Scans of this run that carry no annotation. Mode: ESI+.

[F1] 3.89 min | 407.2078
(161.061, 100)
(163.075, 14)
(173.062, 13)
(185.102, 14)
(211.118, 18)
(215.145, 13)
(227.145, 20)
(228.148, 16)
(238.170, 17)
(248.128, 21)
(251.105, 17)
(253.155, 15)
(255.140, 87)
(256.139, 29)
(269.155, 93)
(270.157, 17)
(274.066, 13)
(279.134, 38)
(297.146, 45)
(298.152, 16)
(311.179, 20)
(313.157, 13)
(315.159, 60)
(316.161, 19)
(329.181, 18)
(357.173, 36)
(405.188, 23)
(407.209, 34)

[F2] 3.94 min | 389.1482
(120.092, 14)
(123.120, 15)
(135.076, 10)
(149.023, 20)
(160.043, 12)
(163.120, 18)
(167.109, 11)
(200.118, 14)
(202.094, 12)
(217.054, 11)
(221.128, 11)
(226.059, 12)
(226.092, 12)
(228.112, 12)
(229.124, 25)
(231.139, 18)
(249.175, 13)
(251.145, 11)
(261.117, 11)
(300.097, 13)
(316.142, 12)
(327.111, 58)
(329.123, 22)
(330.136, 26)
(341.130, 24)
(358.131, 100)
(359.136, 27)
(373.193, 11)

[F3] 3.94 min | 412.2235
(105.071, 20)
(110.060, 17)
(119.084, 22)
(131.088, 20)
(136.076, 57)
(160.073, 16)
(172.076, 12)
(188.074, 48)
(189.075, 15)
(205.090, 20)
(220.076, 15)
(226.083, 12)
(248.105, 17)
(250.124, 14)
(253.099, 92)
(254.101, 14)
(277.133, 16)
(278.139, 14)
(279.113, 21)
(280.134, 28)
(305.137, 17)
(310.143, 32)
(336.149, 88)
(337.148, 17)
(338.165, 15)
(367.162, 100)
(368.168, 38)
(369.173, 12)

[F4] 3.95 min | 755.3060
(137.077, 9)
(153.092, 7)
(211.117, 6)
(227.132, 6)
(242.193, 7)
(245.042, 8)
(258.086, 6)
(275.133, 7)
(289.073, 7)
(300.067, 7)
(315.066, 6)
(317.071, 6)
(327.107, 11)
(330.134, 15)
(358.129, 98)
(359.138, 38)
(360.121, 6)
(365.238, 6)
(387.179, 10)
(389.146, 100)
(390.153, 36)
(391.170, 6)
(405.106, 7)
(406.060, 6)
(513.270, 6)
(570.632, 9)
(610.316, 7)
(752.360, 6)

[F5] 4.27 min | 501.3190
(109.065, 9)
(111.089, 6)
(135.119, 6)
(145.101, 6)
(153.094, 6)
(157.099, 12)
(163.081, 5)
(163.112, 7)
(171.119, 11)
(173.092, 7)
(173.127, 12)
(177.127, 6)
(185.131, 5)
(187.106, 7)
(191.142, 8)
(201.172, 5)
(203.099, 5)
(203.148, 8)
(227.107, 6)
(241.172, 6)
(265.157, 8)
(341.210, 8)
(351.280, 5)
(383.263, 6)
(386.248, 6)
(467.306, 6)
(483.307, 13)
(501.317, 100)

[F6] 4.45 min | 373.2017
(100.975, 25)
(121.088, 14)
(123.100, 13)
(145.065, 13)
(149.023, 12)
(176.079, 14)
(177.097, 14)
(182.091, 11)
(184.080, 12)
(185.013, 10)
(196.117, 14)
(200.043, 12)
(201.170, 13)
(211.158, 13)
(216.088, 11)
(245.156, 16)
(249.970, 12)
(252.099, 10)
(252.162, 10)
(260.974, 10)
(269.200, 11)
(271.951, 12)
(287.123, 10)
(301.150, 11)
(309.075, 10)
(311.938, 11)
(338.941, 13)
(373.205, 100)

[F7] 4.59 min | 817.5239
(185.097, 21)
(267.173, 6)
(313.179, 100)
(314.183, 18)
(331.189, 5)

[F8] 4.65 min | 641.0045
(122.113, 31)
(132.080, 45)
(133.084, 59)
(160.119, 41)
(177.097, 50)
(177.112, 41)
(243.179, 34)
(296.196, 33)
(326.155, 32)
(333.176, 42)
(334.152, 48)
(341.207, 35)
(352.172, 34)
(409.045, 40)
(448.763, 32)
(452.727, 30)
(457.339, 32)
(484.095, 36)
(485.518, 30)
(497.120, 30)
(501.163, 38)
(502.718, 30)
(528.206, 35)
(557.260, 34)
(602.018, 100)
(605.312, 30)
(606.196, 34)
(638.332, 33)

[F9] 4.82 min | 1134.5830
(137.136, 13)
(145.050, 16)
(147.061, 19)
(164.073, 16)
(189.167, 15)
(191.177, 41)
(203.182, 25)
(210.077, 13)
(215.179, 17)
(217.197, 27)
(290.103, 14)
(309.115, 12)
(320.118, 16)
(332.142, 14)
(332.165, 17)
(411.196, 12)
(424.204, 49)
(437.336, 15)
(438.235, 15)
(572.319, 15)
(628.396, 100)
(629.402, 55)
(646.405, 96)
(647.416, 55)
(648.403, 22)
(664.409, 37)
(665.419, 39)
(723.300, 13)

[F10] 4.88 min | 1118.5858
(147.119, 12)
(149.135, 11)
(159.110, 13)
(175.152, 14)
(191.182, 47)
(297.234, 12)
(297.257, 13)
(302.106, 13)
(309.122, 20)
(326.128, 13)
(411.344, 12)
(412.359, 18)
(421.356, 14)
(426.231, 16)
(427.241, 16)
(440.249, 12)
(440.368, 12)
(570.795, 12)
(615.205, 13)
(630.413, 100)
(631.416, 58)
(632.418, 27)
(648.426, 58)
(649.432, 18)
(749.159, 13)
(764.367, 15)
(873.386, 18)
(979.356, 12)

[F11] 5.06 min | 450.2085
(105.071, 34)
(109.103, 20)
(111.011, 14)
(119.089, 28)
(121.101, 23)
(127.071, 18)
(133.101, 26)
(133.116, 17)
(153.136, 18)
(157.106, 17)
(159.116, 28)
(160.113, 22)
(161.139, 18)
(173.144, 16)
(183.116, 25)
(185.130, 24)
(188.148, 17)
(199.149, 34)
(210.129, 17)
(213.171, 27)
(231.087, 15)
(269.125, 18)
(330.176, 24)
(331.223, 19)
(352.150, 16)
(390.196, 44)
(391.202, 25)
(450.214, 100)

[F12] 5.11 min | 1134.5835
(147.065, 31)
(191.179, 37)
(216.178, 19)
(217.190, 22)
(259.252, 24)
(304.118, 28)
(310.142, 21)
(390.199, 20)
(412.210, 23)
(421.347, 23)
(424.229, 23)
(426.348, 18)
(454.261, 19)
(509.313, 24)
(510.285, 19)
(622.023, 24)
(628.392, 76)
(629.400, 60)
(630.406, 21)
(644.427, 67)
(645.429, 49)
(646.405, 100)
(647.402, 84)
(662.438, 83)
(662.486, 19)
(664.453, 21)
(665.414, 21)
(814.725, 20)

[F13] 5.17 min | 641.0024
(95.082, 86)
(109.098, 60)
(121.105, 98)
(124.120, 73)
(127.080, 79)
(140.067, 62)
(147.066, 70)
(165.130, 57)
(166.055, 63)
(169.102, 57)
(233.081, 55)
(239.139, 59)
(320.167, 65)
(326.218, 59)
(342.121, 85)
(393.970, 64)
(488.347, 76)
(509.277, 64)
(519.244, 57)
(545.327, 62)
(552.252, 54)
(553.262, 61)
(560.024, 58)
(568.238, 66)
(569.304, 100)
(577.095, 56)
(602.025, 78)
(639.246, 57)

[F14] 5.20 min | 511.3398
(105.067, 5)
(119.086, 5)
(133.107, 9)
(134.099, 6)
(135.060, 7)
(143.083, 7)
(145.103, 10)
(151.105, 5)
(189.155, 6)
(205.191, 6)
(217.094, 7)
(219.044, 7)
(219.174, 6)
(252.097, 6)
(276.062, 5)
(279.176, 5)
(294.963, 5)
(304.178, 5)
(311.247, 5)
(318.126, 6)
(335.136, 5)
(352.718, 6)
(407.257, 6)
(452.846, 5)
(494.295, 5)
(509.273, 8)
(509.318, 10)
(511.337, 100)

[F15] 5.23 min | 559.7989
(109.107, 24)
(119.088, 27)
(129.056, 100)
(145.050, 72)
(147.120, 24)
(161.127, 30)
(163.154, 27)
(186.131, 22)
(187.149, 50)
(189.162, 75)
(191.180, 32)
(203.192, 33)
(213.156, 35)
(215.182, 30)
(217.155, 24)
(249.147, 25)
(311.235, 26)
(339.298, 37)
(365.286, 24)
(393.350, 47)
(403.339, 26)
(409.220, 28)
(412.209, 28)
(421.344, 65)
(422.352, 33)
(439.352, 25)
(540.240, 23)
(557.290, 23)

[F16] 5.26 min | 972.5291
(187.152, 13)
(191.181, 40)
(192.067, 17)
(202.162, 10)
(203.181, 11)
(217.153, 14)
(217.197, 19)
(229.156, 10)
(267.215, 10)
(285.216, 9)
(297.256, 12)
(393.342, 13)
(411.374, 11)
(421.350, 34)
(426.227, 15)
(439.234, 9)
(440.243, 11)
(441.245, 23)
(467.266, 10)
(494.279, 9)
(507.280, 18)
(612.402, 15)
(630.413, 100)
(631.419, 33)
(648.420, 14)
(649.427, 11)
(661.333, 11)
(750.867, 9)

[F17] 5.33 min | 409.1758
(107.084, 7)
(120.061, 8)
(121.104, 10)
(143.088, 7)
(144.084, 7)
(152.048, 11)
(172.121, 9)
(184.085, 10)
(186.118, 8)
(189.061, 12)
(193.118, 7)
(195.116, 8)
(201.164, 6)
(202.133, 8)
(203.186, 7)
(222.100, 8)
(223.181, 6)
(241.198, 8)
(242.088, 6)
(255.200, 8)
(265.078, 8)
(289.086, 6)
(301.159, 8)
(325.098, 12)
(333.164, 6)
(379.164, 10)
(407.260, 9)
(409.178, 100)

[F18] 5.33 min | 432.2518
(107.087, 5)
(121.103, 6)
(133.076, 5)
(135.077, 6)
(145.066, 6)
(149.134, 7)
(153.094, 5)
(163.152, 7)
(175.020, 27)
(175.059, 5)
(181.017, 5)
(181.049, 4)
(203.145, 6)
(212.999, 6)
(213.184, 5)
(229.194, 5)
(231.079, 15)
(251.172, 5)
(268.080, 5)
(275.070, 21)
(276.072, 5)
(294.188, 5)
(331.130, 100)
(332.133, 12)
(351.193, 8)
(387.203, 7)
(389.216, 7)
(415.309, 5)

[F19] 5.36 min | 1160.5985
(129.050, 7)
(145.051, 7)
(147.069, 8)
(173.137, 10)
(191.181, 32)
(192.183, 12)
(203.179, 13)
(205.073, 30)
(217.196, 11)
(229.195, 6)
(298.265, 7)
(309.117, 7)
(313.248, 7)
(351.127, 6)
(367.127, 6)
(393.366, 7)
(394.351, 7)
(411.358, 10)
(414.222, 9)
(421.346, 28)
(426.224, 10)
(440.241, 22)
(630.413, 100)
(631.415, 63)
(632.414, 15)
(648.423, 37)
(649.423, 23)
(650.437, 15)

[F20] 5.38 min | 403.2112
(95.088, 11)
(97.104, 11)
(109.064, 7)
(139.116, 8)
(152.067, 8)
(152.129, 9)
(158.106, 7)
(169.050, 9)
(175.020, 9)
(175.107, 9)
(182.129, 8)
(196.082, 7)
(201.092, 8)
(239.187, 8)
(249.110, 12)
(249.136, 8)
(250.110, 7)
(268.938, 8)
(271.199, 8)
(286.210, 33)
(308.220, 7)
(316.161, 12)
(331.124, 8)
(343.167, 11)
(375.215, 9)
(376.205, 13)
(385.192, 8)
(403.208, 100)

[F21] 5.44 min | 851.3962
(115.043, 11)
(159.129, 8)
(251.056, 8)
(288.098, 7)
(299.165, 8)
(339.296, 7)
(346.681, 7)
(361.275, 10)
(365.005, 8)
(411.290, 7)
(415.210, 7)
(419.200, 7)
(437.196, 100)
(438.195, 36)
(439.188, 7)
(443.065, 7)
(465.262, 7)
(505.293, 7)
(509.321, 10)
(515.311, 7)
(519.300, 7)
(528.326, 10)
(533.373, 7)
(562.214, 8)
(659.333, 7)
(677.989, 10)
(780.324, 7)
(847.367, 8)

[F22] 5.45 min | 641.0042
(127.075, 62)
(145.051, 56)
(171.113, 58)
(175.180, 65)
(203.064, 60)
(261.077, 61)
(270.185, 55)
(275.144, 55)
(305.148, 75)
(325.285, 66)
(351.224, 60)
(356.232, 84)
(373.045, 90)
(399.186, 77)
(404.730, 56)
(507.713, 73)
(531.270, 60)
(560.224, 61)
(561.296, 64)
(602.003, 100)
(602.034, 89)
(603.027, 65)
(621.269, 58)
(626.335, 90)
(638.242, 65)
(638.348, 87)
(639.277, 80)
(641.006, 95)

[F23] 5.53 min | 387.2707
(95.087, 10)
(107.084, 14)
(119.086, 6)
(159.122, 8)
(163.146, 4)
(169.115, 5)
(171.006, 7)
(173.135, 5)
(175.020, 8)
(177.131, 6)
(245.065, 5)
(247.166, 5)
(261.057, 7)
(273.060, 8)
(293.156, 4)
(299.208, 6)
(315.211, 7)
(325.199, 4)
(331.131, 6)
(356.192, 6)
(357.205, 5)
(357.263, 5)
(369.047, 4)
(372.171, 7)
(375.298, 7)
(385.045, 5)
(385.239, 11)
(387.271, 100)

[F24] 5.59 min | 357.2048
(105.071, 9)
(115.078, 6)
(177.094, 7)
(179.039, 6)
(202.108, 6)
(205.016, 5)
(242.153, 8)
(245.182, 5)
(247.060, 4)
(251.051, 5)
(255.070, 4)
(258.048, 6)
(283.065, 4)
(284.068, 13)
(301.070, 8)
(311.060, 6)
(325.066, 8)
(326.069, 6)
(327.193, 8)
(328.176, 5)
(329.066, 100)
(330.068, 20)
(330.180, 6)
(339.223, 5)
(343.074, 7)
(344.091, 16)
(351.109, 5)
(357.210, 13)

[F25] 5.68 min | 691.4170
(103.056, 19)
(107.084, 15)
(111.045, 25)
(123.076, 14)
(136.072, 16)
(147.120, 17)
(150.137, 18)
(163.106, 18)
(169.119, 15)
(184.074, 15)
(211.097, 14)
(261.225, 16)
(310.225, 17)
(329.211, 34)
(337.102, 16)
(357.157, 25)
(357.205, 100)
(358.217, 64)
(365.117, 15)
(384.210, 19)
(389.721, 14)
(461.782, 21)
(508.765, 17)
(517.178, 16)
(629.304, 16)
(642.147, 18)
(651.432, 15)
(651.991, 17)

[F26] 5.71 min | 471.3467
(119.090, 19)
(123.120, 13)
(145.103, 25)
(147.113, 13)
(151.115, 14)
(159.116, 16)
(161.131, 31)
(162.137, 13)
(187.153, 16)
(189.127, 13)
(192.146, 15)
(195.121, 18)
(199.147, 21)
(201.161, 18)
(203.180, 27)
(211.128, 13)
(213.170, 13)
(223.112, 15)
(227.180, 13)
(229.190, 13)
(253.200, 17)
(265.187, 14)
(283.208, 14)
(285.184, 14)
(289.155, 12)
(383.284, 14)
(453.331, 26)
(471.342, 100)

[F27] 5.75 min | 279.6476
(107.087, 23)
(128.167, 16)
(128.993, 31)
(130.027, 22)
(131.005, 17)
(136.926, 16)
(148.039, 15)
(151.144, 19)
(161.086, 19)
(162.943, 17)
(165.052, 20)
(166.066, 17)
(170.106, 28)
(175.077, 20)
(182.029, 15)
(184.073, 100)
(191.147, 19)
(193.961, 16)
(198.975, 31)
(210.983, 26)
(213.958, 19)
(224.114, 16)
(237.123, 19)
(240.030, 21)
(240.094, 88)
(243.123, 29)
(243.182, 16)
(259.093, 16)

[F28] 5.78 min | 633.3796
(111.081, 9)
(117.073, 13)
(147.055, 9)
(149.131, 20)
(175.146, 9)
(187.115, 11)
(187.147, 12)
(201.127, 16)
(215.186, 9)
(221.149, 13)
(249.097, 9)
(255.219, 11)
(269.191, 20)
(271.133, 9)
(273.191, 19)
(300.933, 11)
(309.233, 9)
(315.194, 17)
(321.224, 9)
(405.311, 13)
(409.188, 9)
(423.320, 34)
(424.342, 15)
(464.225, 11)
(469.323, 100)
(470.331, 24)
(471.339, 12)
(631.331, 16)

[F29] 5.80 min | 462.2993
(108.024, 15)
(109.003, 11)
(126.034, 11)
(133.104, 8)
(134.073, 10)
(139.074, 8)
(143.081, 8)
(161.131, 9)
(165.028, 10)
(167.090, 11)
(173.099, 8)
(182.058, 100)
(203.175, 10)
(235.152, 11)
(273.228, 9)
(284.121, 9)
(297.215, 9)
(327.227, 8)
(337.276, 40)
(338.279, 8)
(346.144, 9)
(364.126, 9)
(364.193, 8)
(368.078, 8)
(389.254, 9)
(403.245, 9)
(442.267, 10)
(460.352, 9)

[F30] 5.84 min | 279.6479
(104.110, 19)
(112.997, 36)
(114.991, 8)
(124.986, 10)
(125.001, 22)
(136.931, 9)
(149.130, 10)
(156.937, 12)
(158.042, 11)
(158.999, 8)
(162.958, 8)
(163.950, 8)
(166.065, 13)
(167.047, 20)
(180.935, 8)
(180.958, 14)
(181.056, 9)
(181.967, 14)
(184.074, 100)
(187.048, 8)
(192.960, 25)
(207.999, 10)
(210.974, 13)
(216.989, 11)
(236.979, 10)
(240.096, 23)
(271.145, 10)
(273.016, 8)

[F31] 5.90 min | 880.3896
(109.070, 9)
(127.067, 10)
(149.091, 7)
(153.096, 9)
(195.127, 8)
(204.139, 10)
(226.153, 8)
(249.219, 7)
(250.929, 7)
(260.148, 11)
(318.210, 10)
(331.174, 6)
(337.274, 7)
(369.170, 7)
(377.075, 7)
(425.333, 7)
(429.248, 7)
(447.188, 6)
(454.304, 8)
(477.992, 7)
(485.322, 6)
(492.794, 7)
(501.270, 7)
(597.220, 8)
(597.501, 7)
(820.364, 30)
(821.379, 8)
(880.392, 100)

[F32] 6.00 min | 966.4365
(99.083, 54)
(113.097, 48)
(120.089, 47)
(135.075, 51)
(173.100, 49)
(187.151, 55)
(203.180, 42)
(206.096, 42)
(313.274, 44)
(404.245, 64)
(416.271, 45)
(437.336, 50)
(464.287, 62)
(494.318, 59)
(498.261, 53)
(499.348, 44)
(509.315, 82)
(513.178, 42)
(524.293, 48)
(525.304, 49)
(525.363, 48)
(839.859, 47)
(846.391, 48)
(847.391, 50)
(906.388, 100)
(907.409, 82)
(937.637, 52)
(946.524, 54)

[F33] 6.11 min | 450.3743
(107.086, 5)
(109.103, 6)
(135.123, 8)
(144.088, 5)
(145.103, 9)
(149.132, 5)
(155.004, 6)
(173.141, 5)
(179.012, 6)
(187.146, 9)
(189.160, 13)
(193.163, 5)
(201.164, 7)
(203.182, 7)
(215.184, 5)
(217.125, 7)
(229.137, 5)
(231.137, 8)
(253.189, 6)
(261.125, 7)
(275.166, 6)
(277.069, 5)
(301.234, 5)
(337.271, 6)
(360.679, 5)
(369.090, 6)
(407.315, 7)
(450.371, 100)

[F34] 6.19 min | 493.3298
(95.084, 4)
(131.086, 3)
(135.115, 5)
(141.090, 4)
(149.095, 3)
(150.119, 3)
(159.124, 3)
(167.075, 3)
(167.147, 3)
(176.124, 4)
(184.075, 5)
(201.133, 3)
(201.164, 3)
(204.110, 4)
(215.187, 9)
(216.111, 4)
(219.098, 3)
(228.122, 3)
(229.198, 4)
(243.130, 3)
(251.092, 4)
(280.153, 3)
(336.133, 3)
(337.210, 3)
(353.255, 3)
(383.973, 4)
(407.783, 4)
(493.335, 100)

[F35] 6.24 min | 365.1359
(145.104, 100)
(163.119, 61)
(185.006, 38)
(190.849, 50)
(199.141, 58)
(208.136, 27)
(209.113, 48)
(225.130, 32)
(253.079, 45)
(259.163, 69)
(273.214, 39)
(287.182, 58)
(288.163, 39)
(303.193, 45)
(321.076, 87)
(321.258, 70)
(327.190, 58)
(330.315, 60)
(332.162, 77)
(339.191, 64)
(347.219, 51)
(359.014, 48)
(359.057, 42)

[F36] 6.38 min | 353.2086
(117.074, 16)
(174.063, 7)
(187.133, 9)
(195.088, 8)
(242.136, 13)
(270.281, 7)
(301.107, 7)
(335.210, 6)
(353.210, 100)

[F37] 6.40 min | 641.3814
(109.095, 20)
(125.056, 19)
(140.086, 19)
(145.097, 18)
(171.102, 18)
(187.037, 60)
(189.161, 26)
(201.169, 23)
(208.131, 21)
(225.166, 17)
(229.191, 18)
(243.187, 18)
(243.215, 22)
(245.192, 19)
(297.266, 20)
(306.094, 18)
(327.230, 19)
(367.129, 17)
(437.343, 18)
(470.243, 19)
(477.331, 100)
(479.724, 23)
(489.273, 18)
(543.076, 17)
(554.376, 18)
(560.295, 17)
(582.010, 17)
(641.389, 19)

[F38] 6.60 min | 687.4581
(111.085, 10)
(145.111, 11)
(146.110, 7)
(149.104, 7)
(181.095, 8)
(221.155, 9)
(233.163, 9)
(264.297, 8)
(267.148, 8)
(280.980, 14)
(282.123, 8)
(307.170, 7)
(339.238, 9)
(353.262, 12)
(355.219, 100)
(367.196, 8)
(373.232, 64)
(378.210, 8)
(386.210, 9)
(395.211, 9)
(443.339, 10)
(499.387, 7)
(542.347, 8)
(549.433, 7)
(648.979, 9)
(684.406, 10)
(685.385, 10)
(685.462, 15)

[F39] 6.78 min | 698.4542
(137.094, 19)
(149.138, 19)
(171.120, 14)
(177.087, 14)
(177.169, 15)
(184.074, 100)
(185.136, 14)
(201.128, 17)
(211.084, 14)
(215.179, 14)
(225.218, 15)
(311.176, 14)
(326.305, 16)
(351.261, 18)
(354.152, 17)
(365.234, 17)
(369.218, 15)
(374.269, 18)
(437.333, 15)
(439.302, 14)
(448.261, 13)
(477.384, 14)
(495.300, 13)
(497.313, 15)
(527.336, 13)
(527.369, 18)
(695.374, 18)
(695.409, 18)

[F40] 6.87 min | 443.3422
(109.066, 57)
(109.110, 56)
(124.048, 61)
(133.103, 55)
(134.106, 49)
(135.123, 76)
(140.124, 50)
(149.106, 61)
(157.107, 100)
(159.120, 74)
(165.097, 89)
(169.089, 61)
(175.149, 78)
(181.117, 78)
(198.112, 55)
(199.154, 73)
(207.209, 66)
(210.162, 50)
(215.185, 56)
(217.159, 70)
(218.195, 50)
(233.177, 58)
(257.189, 51)
(267.183, 54)
(287.217, 63)
(297.186, 49)
(425.333, 84)
(441.309, 70)

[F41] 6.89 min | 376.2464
(119.082, 6)
(136.103, 3)
(137.102, 4)
(164.115, 4)
(165.122, 4)
(171.115, 6)
(176.113, 3)
(177.168, 4)
(182.118, 6)
(197.046, 6)
(199.136, 4)
(200.129, 3)
(223.113, 5)
(245.119, 3)
(250.178, 3)
(264.124, 26)
(265.127, 4)
(289.135, 5)
(305.075, 3)
(309.277, 3)
(314.307, 4)
(316.234, 16)
(317.234, 9)
(335.706, 5)
(359.253, 3)
(360.287, 3)
(374.339, 3)
(376.250, 100)

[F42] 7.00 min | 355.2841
(123.114, 10)
(135.118, 13)
(140.071, 19)
(140.924, 14)
(159.112, 5)
(162.095, 18)
(164.111, 10)
(210.118, 10)
(217.206, 8)
(229.103, 6)
(231.052, 12)
(239.012, 9)
(255.207, 9)
(266.150, 16)
(266.248, 8)
(295.304, 8)
(310.360, 8)
(337.990, 11)
(355.280, 100)

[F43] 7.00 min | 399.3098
(95.060, 9)
(131.046, 6)
(133.068, 9)
(133.105, 9)
(135.084, 6)
(137.130, 4)
(147.122, 9)
(173.148, 6)
(191.140, 8)
(193.770, 4)
(208.210, 9)
(219.204, 3)
(231.183, 6)
(234.154, 6)
(243.939, 6)
(257.139, 7)
(285.110, 10)
(286.121, 6)
(308.210, 6)
(309.221, 5)
(327.294, 3)
(334.172, 11)
(339.157, 5)
(359.255, 6)
(361.295, 8)
(380.068, 7)
(397.251, 5)
(399.304, 100)

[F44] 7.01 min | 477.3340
(95.087, 8)
(135.116, 8)
(145.108, 7)
(166.129, 8)
(167.153, 9)
(184.077, 8)
(187.135, 7)
(191.119, 10)
(203.250, 8)
(205.105, 10)
(227.179, 9)
(237.164, 8)
(243.104, 9)
(243.134, 8)
(281.186, 9)
(291.158, 8)
(291.272, 8)
(303.236, 8)
(345.264, 10)
(391.310, 8)
(396.922, 9)
(405.227, 8)
(411.356, 8)
(415.273, 11)
(426.383, 8)
(435.183, 9)
(435.322, 7)
(477.338, 100)

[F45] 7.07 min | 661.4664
(95.088, 15)
(129.134, 20)
(133.103, 17)
(139.080, 19)
(171.103, 100)
(173.128, 20)
(184.077, 15)
(189.108, 71)
(189.167, 19)
(217.159, 31)
(227.135, 15)
(229.202, 22)
(235.172, 31)
(236.175, 56)
(238.134, 18)
(239.175, 22)
(243.170, 18)
(249.189, 38)
(257.231, 23)
(287.190, 16)
(305.270, 17)
(383.207, 15)
(407.291, 17)
(438.329, 19)
(439.319, 16)
(468.177, 19)
(603.360, 15)
(659.363, 16)

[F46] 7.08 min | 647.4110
(108.094, 8)
(123.119, 8)
(157.100, 8)
(164.071, 6)
(175.150, 14)
(184.080, 11)
(190.168, 6)
(191.184, 6)
(211.110, 6)
(212.851, 7)
(215.184, 5)
(231.211, 9)
(234.209, 7)
(243.175, 6)
(257.125, 6)
(290.178, 8)
(309.250, 6)
(318.137, 6)
(335.121, 7)
(350.249, 6)
(397.340, 5)
(423.334, 7)
(585.408, 26)
(586.423, 6)
(611.302, 6)
(633.358, 6)
(644.004, 6)
(647.411, 100)

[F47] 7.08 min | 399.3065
(123.119, 15)
(147.120, 12)
(159.117, 14)
(161.016, 11)
(161.126, 15)
(175.074, 15)
(183.122, 17)
(184.079, 14)
(194.052, 12)
(195.111, 15)
(203.141, 16)
(217.159, 16)
(222.039, 14)
(239.178, 12)
(248.909, 19)
(252.176, 17)
(255.111, 15)
(256.174, 13)
(281.049, 14)
(292.172, 12)
(339.267, 12)
(342.240, 12)
(353.932, 12)
(379.304, 11)
(381.286, 12)
(394.038, 15)
(397.233, 12)
(399.308, 100)

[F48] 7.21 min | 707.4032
(95.087, 16)
(107.088, 14)
(152.060, 22)
(175.149, 16)
(184.071, 23)
(185.136, 13)
(189.168, 25)
(223.149, 14)
(247.130, 18)
(253.195, 14)
(259.168, 15)
(267.186, 18)
(319.237, 19)
(407.158, 15)
(449.303, 15)
(513.347, 17)
(598.462, 19)
(622.026, 20)
(647.423, 16)
(665.466, 17)
(671.398, 18)
(677.427, 14)
(688.272, 14)
(691.501, 15)
(705.414, 17)
(705.504, 24)
(705.553, 32)
(707.404, 100)

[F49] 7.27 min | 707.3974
(107.051, 2)
(145.095, 2)
(149.132, 2)
(159.114, 2)
(184.070, 2)
(189.163, 4)
(191.184, 3)
(201.157, 2)
(215.137, 2)
(221.079, 2)
(223.056, 2)
(254.193, 2)
(255.228, 2)
(257.196, 2)
(293.180, 2)
(294.232, 2)
(308.226, 2)
(320.210, 2)
(343.139, 2)
(411.336, 2)
(426.313, 2)
(433.348, 2)
(476.257, 2)
(476.276, 2)
(489.583, 2)
(540.354, 2)
(544.999, 2)
(707.394, 100)

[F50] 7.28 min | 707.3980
(95.053, 7)
(125.999, 5)
(163.100, 6)
(173.101, 7)
(175.155, 5)
(177.089, 6)
(184.075, 8)
(203.187, 6)
(251.078, 5)
(252.208, 5)
(271.218, 6)
(275.212, 6)
(293.218, 5)
(307.220, 6)
(323.125, 5)
(327.232, 5)
(341.189, 5)
(365.260, 7)
(375.222, 5)
(440.298, 5)
(451.331, 6)
(495.378, 5)
(536.313, 5)
(704.492, 6)
(705.430, 5)
(705.492, 7)
(705.527, 7)
(707.397, 100)

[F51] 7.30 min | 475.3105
(95.088, 11)
(109.101, 23)
(119.084, 8)
(131.075, 8)
(133.095, 9)
(147.110, 9)
(151.117, 8)
(153.055, 10)
(158.107, 8)
(161.128, 7)
(163.147, 9)
(171.081, 8)
(173.132, 100)
(185.136, 22)
(189.171, 14)
(191.180, 22)
(203.179, 24)
(205.131, 7)
(206.186, 9)
(211.096, 6)
(239.181, 9)
(241.194, 7)
(243.210, 7)
(336.284, 8)
(363.178, 6)
(398.311, 7)
(454.378, 7)
(459.357, 7)

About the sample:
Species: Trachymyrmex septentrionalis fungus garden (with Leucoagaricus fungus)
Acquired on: maXis
Sample: method: UPLC C18 reversed phase, maXis Q-TOF, ESI positive; extract: dichloromethane-methanol 2:1; material: fungus garden; latitude and longitude as deposited: 34.68 N, 78.60 W; setting: North Carolina (colony collection site); health: healthy
Title: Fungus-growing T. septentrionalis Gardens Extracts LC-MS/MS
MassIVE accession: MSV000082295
